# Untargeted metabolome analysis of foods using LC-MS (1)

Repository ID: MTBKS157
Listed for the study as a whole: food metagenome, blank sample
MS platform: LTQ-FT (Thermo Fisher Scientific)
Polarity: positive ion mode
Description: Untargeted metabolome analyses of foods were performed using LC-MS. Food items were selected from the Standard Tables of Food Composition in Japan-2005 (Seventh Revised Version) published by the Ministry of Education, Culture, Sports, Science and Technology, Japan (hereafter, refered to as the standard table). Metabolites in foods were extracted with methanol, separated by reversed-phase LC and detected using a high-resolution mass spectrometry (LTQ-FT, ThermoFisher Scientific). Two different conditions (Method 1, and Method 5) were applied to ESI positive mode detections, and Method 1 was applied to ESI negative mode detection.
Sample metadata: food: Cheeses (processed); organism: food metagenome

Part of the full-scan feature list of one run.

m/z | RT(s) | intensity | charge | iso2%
634.319 | 1180 | 8.1e4 | - | -
464.246 | 1180 | 6.0e4 | - | -
614.737 | 1180 | 5.2e4 | - | -
763.364 | 1180 | 4.4e4 | - | -
747.085 | 1180 | 4.1e4 | - | -
1122.348 | 1180 | 3.9e4 | - | -
563.829 | 1180 | 3.7e4 | - | -
613.689 | 1180 | 3.5e4 | - | -
847.065 | 1180 | 3.2e4 | - | -
284.098 | 1183 | 3.0e5 | - | -
578.295 | 1183 | 1.2e5 | - | -
567.189 | 1183 | 1.1e5 | - | -
306.080 | 1183 | 9.6e4 | - | -
594.343 | 1183 | 9.1e4 | 2 | -
263.196 | 1183 | 8.2e4 | - | -
562.951 | 1183 | 6.2e4 | - | -
516.972 | 1183 | 5.2e4 | - | -
748.639 | 1183 | 4.8e4 | - | -
768.451 | 1183 | 4.7e4 | 2 | -
845.070 | 1183 | 2.4e4 | - | -
522.378 | 1185 | 5.2e4 | - | -
602.349 | 1189 | 2.4e5 | 1 | -
474.246 | 1189 | 6.4e4 | - | -
459.244 | 1189 | 4.4e4 | - | -
959.673 | 1189 | 3.9e4 | - | -
560.759 | 1189 | 2.3e4 | - | -
351.175 | 1193 | 3.0e5 | 1 | -
508.236 | 1193 | 4.5e4 | - | -
673.215 | 1197 | 2.5e4 | - | -
635.323 | 1197 | 2.1e4 | - | -
524.743 | 1202 | 4.9e5 | 2 | -
619.292 | 1202 | 2.0e5 | - | -
366.213 | 1202 | 5.1e4 | - | -
480.244 | 1207 | 7.1e4 | - | -
736.332 | 1207 | 4.5e4 | - | -
488.197 | 1207 | 3.8e4 | - | -
240.626 | 1212 | 3.0e4 | - | -
221.095 | 1212 | 2.0e4 | - | -
408.176 | 1212 | 1.8e4 | - | -
401.200 | 1216 | 2.4e4 | - | -
545.255 | 1220 | 4.0e4 | - | -
603.224 | 1224 | 5.6e5 | 1 | 6
625.206 | 1224 | 1.6e5 | 1 | -
734.318 | 1224 | 1.6e5 | 1 | -
294.154 | 1224 | 1.3e5 | 1 | -
324.160 | 1224 | 5.8e4 | 2 | -
251.106 | 1224 | 5.2e4 | - | -
491.233 | 1224 | 4.7e4 | - | -
570.234 | 1224 | 2.2e4 | - | -
310.168 | 1224 | 1.7e4 | - | -
375.187 | 1228 | 2.3e5 | 1 | -
519.228 | 1228 | 1.4e5 | 1 | -
647.318 | 1228 | 1.2e5 | 1 | -
360.139 | 1228 | 7.4e4 | - | -
775.376 | 1228 | 2.9e4 | - | -
388.189 | 1228 | 2.6e4 | - | -
376.153 | 1228 | 2.4e4 | - | -
863.361 | 1228 | 1.8e4 | - | -
616.256 | 1233 | 2.4e5 | 1 | 8
350.137 | 1233 | 9.8e4 | - | -
301.679 | 1233 | 6.2e4 | 2 | -
638.237 | 1233 | 5.3e4 | - | -
457.231 | 1233 | 4.9e4 | 2 | -
317.664 | 1233 | 4.4e4 | - | -
305.157 | 1233 | 4.0e4 | 3 | -
286.176 | 1233 | 3.9e4 | - | -
747.357 | 1233 | 3.1e4 | - | -
512.633 | 1233 | 1.9e4 | - | -
646.322 | 1238 | 1.9e5 | - | -
261.144 | 1238 | 1.8e5 | 1 | -
323.664 | 1238 | 7.2e4 | - | -
384.727 | 1238 | 3.6e4 | - | -
504.251 | 1238 | 2.3e4 | - | -
402.129 | 1238 | 2.0e4 | - | -
252.628 | 1238 | 1.9e4 | - | -
380.148 | 1242 | 3.4e5 | 1 | -
486.255 | 1242 | 2.3e5 | - | -
427.145 | 1242 | 1.3e5 | 1 | -
767.331 | 1242 | 1.3e5 | 1 | -
384.170 | 1242 | 1.3e5 | 2 | -
606.261 | 1242 | 1.3e5 | 1 | -
854.306 | 1242 | 6.7e4 | - | -
475.166 | 1247 | 4.8e5 | 1 | 5
404.226 | 1247 | 2.3e5 | 2 | -
497.148 | 1247 | 1.1e5 | - | -
492.193 | 1247 | 6.9e4 | - | -
621.237 | 1247 | 3.9e4 | - | -
461.143 | 1247 | 3.6e4 | - | -
807.447 | 1247 | 3.0e4 | - | -
641.308 | 1247 | 2.9e4 | - | -
343.198 | 1247 | 2.0e4 | - | -
512.636 | 1247 | 1.7e4 | - | -
269.820 | 1252 | 5.4e4 | 3 | -
731.281 | 1257 | 7.3e5 | 1 | 9
753.263 | 1257 | 1.6e5 | 1 | -
487.259 | 1257 | 6.1e4 | - | -
862.378 | 1257 | 3.5e4 | - | -
748.304 | 1257 | 3.3e4 | - | -
674.333 | 1262 | 8.0e4 | 1 | -
430.229 | 1262 | 5.8e4 | - | -
501.313 | 1262 | 2.0e4 | - | -
337.671 | 1267 | 9.6e4 | 2 | -
460.715 | 1267 | 5.1e4 | 2 | -
435.700 | 1267 | 4.3e4 | 2 | -
638.784 | 1267 | 2.9e4 | - | -
534.240 | 1267 | 2.9e4 | - | -
546.287 | 1276 | 6.3e5 | 1 | 6
273.647 | 1276 | 4.3e5 | 2 | -
375.187 | 1276 | 2.6e5 | 1 | -
327.663 | 1276 | 1.8e5 | 2 | -
654.319 | 1276 | 1.4e5 | 1 | -
399.235 | 1276 | 2.0e4 | - | -
365.148 | 1281 | 6.3e4 | - | -
384.978 | 1281 | 2.7e4 | - | -
423.260 | 1281 | 2.4e4 | - | -
351.674 | 1286 | 3.7e4 | 2 | -
702.341 | 1286 | 2.6e4 | - | -
294.181 | 1299 | 6.2e4 | - | -
613.808 | 1303 | 2.2e4 | - | -
543.290 | 1308 | 4.2e4 | - | -
489.230 | 1312 | 2.3e4 | - | -
494.190 | 1326 | 3.1e5 | 1 | 7
348.176 | 1326 | 3.2e4 | - | -
657.248 | 1326 | 2.2e4 | - | -
347.192 | 1331 | 3.5e4 | - | -
374.179 | 1335 | 3.1e4 | - | -
431.213 | 1335 | 2.8e4 | - | -
391.283 | 1335 | 2.7e4 | - | -
747.344 | 1335 | 2.4e4 | - | -
276.144 | 1344 | 5.5e4 | - | -
551.282 | 1344 | 4.4e4 | - | -
1154.643 | 1348 | 3.1e5 | 1 | 24
456.263 | 1348 | 1.2e5 | 2 | -
279.133 | 1348 | 6.7e4 | - | -
473.763 | 1348 | 5.6e4 | - | -
626.812 | 1348 | 4.0e4 | - | -
379.875 | 1348 | 3.7e4 | - | -
959.669 | 1348 | 3.5e4 | - | -
442.266 | 1348 | 3.5e4 | - | -
391.218 | 1348 | 3.2e4 | - | -
449.562 | 1348 | 3.1e4 | - | -
513.304 | 1348 | 2.2e4 | - | -
588.816 | 1353 | 7.0e4 | 2 | -
964.819 | 1353 | 4.4e4 | - | -
677.019 | 1353 | 3.6e4 | - | -
562.071 | 1353 | 3.6e4 | - | -
673.218 | 1353 | 2.8e4 | - | -
317.140 | 1353 | 1.9e4 | - | -
277.839 | 1357 | 1.2e6 | 3 | -
416.255 | 1357 | 8.4e5 | 2 | -
633.271 | 1357 | 1.9e5 | - | -
831.500 | 1357 | 1.7e5 | 1 | -
519.221 | 1357 | 6.0e4 | - | -
560.321 | 1357 | 4.0e4 | - | -
476.207 | 1361 | 1.1e5 | 2 | -
1120.606 | 1361 | 3.1e4 | - | -
585.203 | 1361 | 2.7e4 | - | -
379.705 | 1365 | 5.8e5 | 2 | -
758.402 | 1365 | 3.3e5 | 1 | -
260.151 | 1365 | 2.9e5 | 2 | -
321.681 | 1365 | 2.3e5 | - | -
519.295 | 1365 | 1.6e5 | - | -
642.354 | 1365 | 1.4e5 | - | -
777.396 | 1369 | 1.4e5 | - | -
404.559 | 1369 | 8.7e4 | 3 | -
435.197 | 1369 | 2.8e4 | - | -
411.184 | 1369 | 2.6e4 | - | -
921.379 | 1373 | 4.8e5 | 1 | -
209.126 | 1373 | 4.0e5 | 2 | -
229.639 | 1373 | 1.2e5 | 2 | -
307.798 | 1373 | 1.2e5 | 3 | -
805.437 | 1373 | 1.1e5 | - | -
603.336 | 1373 | 6.4e4 | - | -
763.366 | 1373 | 3.8e4 | - | -
634.276 | 1377 | 5.9e4 | - | -
1124.097 | 1377 | 2.4e4 | - | -
846.064 | 1377 | 1.8e4 | - | -
352.681 | 1382 | 5.8e4 | - | -
297.836 | 1386 | 1.4e5 | - | -
446.250 | 1386 | 1.1e5 | - | -
631.277 | 1390 | 3.2e4 | - | -
328.137 | 1390 | 2.1e4 | - | -
518.458 | 1390 | 2.0e4 | - | -
502.275 | 1394 | 7.7e4 | - | -
354.207 | 1394 | 4.4e4 | - | -
290.170 | 1394 | 4.2e4 | - | -
718.341 | 1394 | 3.6e4 | - | -
747.082 | 1394 | 3.4e4 | - | -
322.161 | 1394 | 3.1e4 | - | -
847.054 | 1394 | 2.1e4 | - | -
182.110 | 1398 | 1.9e5 | 2 | -
643.364 | 1398 | 1.5e5 | - | -
294.686 | 1398 | 1.1e5 | - | -
795.432 | 1398 | 8.8e4 | 1 | -
536.318 | 1398 | 7.2e4 | - | -
294.937 | 1398 | 6.8e4 | - | -
355.160 | 1398 | 6.2e4 | - | -
676.341 | 1398 | 5.7e4 | - | -
694.349 | 1402 | 1.0e5 | - | -
738.373 | 1402 | 6.1e4 | - | -
473.228 | 1402 | 3.6e4 | - | -
245.797 | 1402 | 2.9e4 | - | -
748.645 | 1402 | 2.6e4 | - | -
417.197 | 1406 | 5.4e5 | 1 | -
347.679 | 1406 | 4.0e5 | 2 | -
718.334 | 1406 | 4.2e4 | - | -
569.205 | 1406 | 3.2e4 | - | -
382.687 | 1406 | 2.5e4 | - | -
570.731 | 1406 | 1.8e4 | - | -
215.139 | 1410 | 4.9e5 | 1 | -
324.672 | 1410 | 3.4e5 | 2 | -
648.338 | 1410 | 1.8e5 | - | -
386.692 | 1410 | 8.5e4 | - | -
314.650 | 1410 | 6.4e4 | - | -
444.244 | 1410 | 4.3e4 | - | -
545.291 | 1410 | 3.2e4 | - | -
526.771 | 1414 | 4.5e5 | 2 | -
429.270 | 1414 | 1.7e5 | 1 | -
366.111 | 1414 | 3.6e4 | - | -
416.204 | 1418 | 3.0e5 | 2 | -
717.339 | 1418 | 1.1e5 | - | -
286.175 | 1418 | 8.5e4 | - | -
415.571 | 1422 | 3.0e5 | 3 | -
468.747 | 1426 | 5.6e5 | 2 | -
482.740 | 1426 | 2.1e5 | 2 | -
312.834 | 1426 | 2.0e5 | 3 | -
343.389 | 1426 | 1.3e5 | - | -
417.245 | 1426 | 1.2e5 | - | -
209.126 | 1426 | 1.1e5 | - | -
843.093 | 1426 | 9.8e4 | - | -
964.822 | 1426 | 8.8e4 | - | -
612.643 | 1426 | 7.3e4 | - | -
964.470 | 1426 | 5.8e4 | - | -
959.672 | 1426 | 5.8e4 | - | -
519.214 | 1426 | 5.6e4 | - | -
747.086 | 1426 | 4.0e4 | - | -
518.836 | 1426 | 3.6e4 | - | -
400.198 | 1426 | 3.0e4 | - | -
855.455 | 1430 | 9.6e5 | 2 | -
642.344 | 1430 | 7.0e5 | 2 | -
428.984 | 1430 | 6.7e5 | - | -
342.787 | 1430 | 5.9e5 | - | -
342.987 | 1430 | 5.4e5 | - | -
401.202 | 1430 | 4.4e5 | 1 | -
343.188 | 1430 | 2.6e5 | - | -
289.154 | 1430 | 1.3e5 | - | -
962.236 | 1430 | 7.6e4 | - | -
484.240 | 1430 | 7.4e4 | - | -
967.412 | 1430 | 5.6e4 | - | -
561.193 | 1430 | 5.0e4 | - | -
481.133 | 1430 | 4.0e4 | - | -
610.564 | 1430 | 3.5e4 | - | -
254.160 | 1430 | 3.4e4 | - | -
755.285 | 1430 | 3.2e4 | - | -
613.827 | 1434 | 8.1e4 | - | -
281.149 | 1434 | 7.7e4 | - | -
578.226 | 1434 | 7.7e4 | - | -
528.275 | 1434 | 7.2e4 | - | -
688.384 | 1434 | 4.1e4 | - | -
439.569 | 1438 | 2.2e5 | 3 | -
320.181 | 1438 | 1.9e5 | - | -
294.144 | 1438 | 1.2e5 | - | -
494.295 | 1438 | 8.0e4 | - | -
947.509 | 1438 | 4.0e4 | - | -
384.978 | 1438 | 2.7e4 | - | -
588.672 | 1442 | 1.5e5 | 3 | -
353.806 | 1442 | 7.4e4 | - | -
353.605 | 1442 | 6.1e4 | - | -
474.203 | 1442 | 2.4e4 | - | -
559.344 | 1446 | 2.3e5 | - | -
441.756 | 1446 | 2.2e5 | 2 | -
442.006 | 1446 | 1.8e5 | - | -
623.336 | 1450 | 3.6e4 | - | -
246.144 | 1450 | 3.1e4 | - | -
345.144 | 1450 | 2.3e4 | - | -
818.459 | 1453 | 4.8e5 | 1 | 10
711.399 | 1453 | 3.1e5 | 1 | -
283.128 | 1453 | 1.9e5 | - | -
627.334 | 1453 | 1.3e5 | - | -
1033.626 | 1453 | 1.2e5 | - | -
382.186 | 1453 | 6.6e4 | - | -
449.217 | 1453 | 5.3e4 | - | -
625.355 | 1453 | 4.9e4 | - | -
750.356 | 1453 | 1.8e4 | - | -
732.342 | 1457 | 9.1e4 | - | -
593.335 | 1457 | 2.8e4 | - | -
324.206 | 1457 | 2.7e4 | - | -
360.692 | 1461 | 1.5e5 | - | -
720.375 | 1461 | 1.3e5 | - | -
656.397 | 1461 | 1.1e5 | 1 | -
513.798 | 1461 | 2.4e4 | - | -
563.339 | 1461 | 2.2e4 | - | -
504.229 | 1465 | 4.3e5 | 1 | -
419.688 | 1465 | 2.7e5 | - | -
838.369 | 1465 | 2.5e5 | 1 | -
605.259 | 1465 | 1.4e5 | - | -
552.223 | 1465 | 1.2e5 | 2 | -
412.200 | 1465 | 1.1e5 | - | -
510.292 | 1465 | 7.4e4 | - | -
342.866 | 1465 | 5.7e4 | 3 | -
836.386 | 1470 | 5.3e4 | - | -
593.223 | 1474 | 5.8e5 | 1 | 10
378.187 | 1474 | 1.5e5 | - | -
312.191 | 1474 | 9.5e4 | 1 | -
754.286 | 1474 | 6.1e4 | - | -
947.500 | 1474 | 5.8e4 | - | -
361.527 | 1474 | 3.4e4 | - | -
328.138 | 1474 | 2.2e4 | - | -
390.186 | 1478 | 7.8e5 | 1 | -
616.252 | 1478 | 4.5e5 | 2 | -
460.492 | 1478 | 4.4e5 | 2 | -
613.654 | 1478 | 4.2e5 | 3 | -
919.978 | 1478 | 1.5e5 | - | -
590.185 | 1478 | 1.3e5 | - | -
507.265 | 1478 | 1.3e5 | 1 | -
274.184 | 1478 | 1.3e5 | 3 | -
368.796 | 1478 | 9.8e4 | - | -
368.595 | 1478 | 9.5e4 | - | -
863.433 | 1478 | 7.2e4 | - | -
855.453 | 1478 | 6.3e4 | - | -
496.238 | 1478 | 3.8e4 | - | -
464.180 | 1482 | 5.5e5 | 1 | -
623.325 | 1482 | 6.5e4 | - | -
547.308 | 1482 | 4.8e4 | - | -
249.126 | 1482 | 2.9e4 | - | -
707.227 | 1482 | 2.8e4 | - | -
166.086 | 1490 | 6.8e5 | 1 | -
697.386 | 1490 | 3.1e5 | 2 | -
562.069 | 1490 | 7.6e4 | - | -
750.200 | 1490 | 5.9e4 | - | -
556.363 | 1490 | 5.6e4 | - | -
673.214 | 1490 | 5.1e4 | - | -
677.020 | 1490 | 4.8e4 | - | -
615.791 | 1490 | 4.4e4 | - | -
480.492 | 1490 | 3.3e4 | - | -
598.299 | 1494 | 2.4e5 | - | -
399.203 | 1494 | 2.1e5 | - | -
207.112 | 1494 | 1.1e5 | - | -
387.223 | 1494 | 1.1e5 | - | -
371.205 | 1494 | 7.0e4 | - | -
948.503 | 1494 | 5.6e4 | - | -
967.421 | 1494 | 5.0e4 | - | -
331.165 | 1494 | 4.5e4 | - | -
839.160 | 1494 | 2.7e4 | - | -
262.657 | 1499 | 9.9e4 | - | -
962.240 | 1499 | 5.0e4 | - | -
524.306 | 1503 | 1.1e5 | - | -
490.193 | 1503 | 2.9e4 | - | -
483.720 | 1503 | 2.0e4 | - | -
201.147 | 1506 | 8.3e5 | 2 | -
549.258 | 1506 | 2.1e5 | 2 | -
288.203 | 1506 | 1.4e5 | - | -
366.508 | 1506 | 6.1e4 | - | -
563.338 | 1506 | 2.0e4 | - | -
396.734 | 1510 | 3.5e5 | 2 | -
748.638 | 1510 | 4.0e4 | - | -
859.486 | 1515 | 3.6e5 | 1 | -
287.167 | 1515 | 1.2e5 | - | -
689.381 | 1519 | 1.6e5 | 1 | -
437.249 | 1519 | 1.2e5 | - | -
743.341 | 1519 | 5.7e4 | - | -
428.252 | 1519 | 3.2e4 | - | -
501.265 | 1523 | 1.7e5 | - | -
648.301 | 1523 | 1.5e5 | - | -
316.186 | 1523 | 1.2e5 | - | -
620.274 | 1523 | 5.1e4 | - | -
734.318 | 1527 | 7.9e5 | 1 | 11
219.134 | 1527 | 2.2e5 | 1 | -
847.323 | 1527 | 1.9e5 | 1 | -
975.344 | 1527 | 1.4e5 | - | -
545.303 | 1527 | 1.1e5 | - | -
424.165 | 1527 | 1.1e5 | - | -
273.155 | 1527 | 7.3e4 | - | -
432.252 | 1527 | 6.1e4 | - | -
334.196 | 1527 | 5.3e4 | - | -
273.648 | 1527 | 4.6e4 | - | -
304.186 | 1527 | 3.5e4 | - | -
308.692 | 1531 | 6.1e5 | 2 | -
616.376 | 1531 | 3.3e5 | 1 | -
510.291 | 1531 | 2.5e5 | - | -
552.204 | 1531 | 1.7e5 | 2 | -
1103.400 | 1531 | 1.4e5 | 1 | -
255.649 | 1531 | 8.2e4 | 2 | -
402.233 | 1531 | 6.0e4 | - | -
260.131 | 1531 | 2.7e4 | - | -
624.269 | 1531 | 1.8e4 | - | -
428.735 | 1531 | 1.7e4 | - | -
546.242 | 1536 | 1.2e5 | 1 | -
425.213 | 1536 | 9.7e4 | - | -
367.663 | 1536 | 7.9e4 | - | -
345.212 | 1536 | 6.7e4 | - | -
561.287 | 1536 | 6.2e4 | - | -
649.306 | 1536 | 5.1e4 | 1 | -
508.240 | 1536 | 4.6e4 | - | -
480.707 | 1536 | 3.2e4 | - | -
570.639 | 1536 | 2.6e4 | - | -
428.483 | 1536 | 2.5e4 | - | -
593.303 | 1536 | 2.0e4 | - | -
744.335 | 1536 | 1.8e4 | - | -
328.432 | 1540 | 1.1e5 | - | -
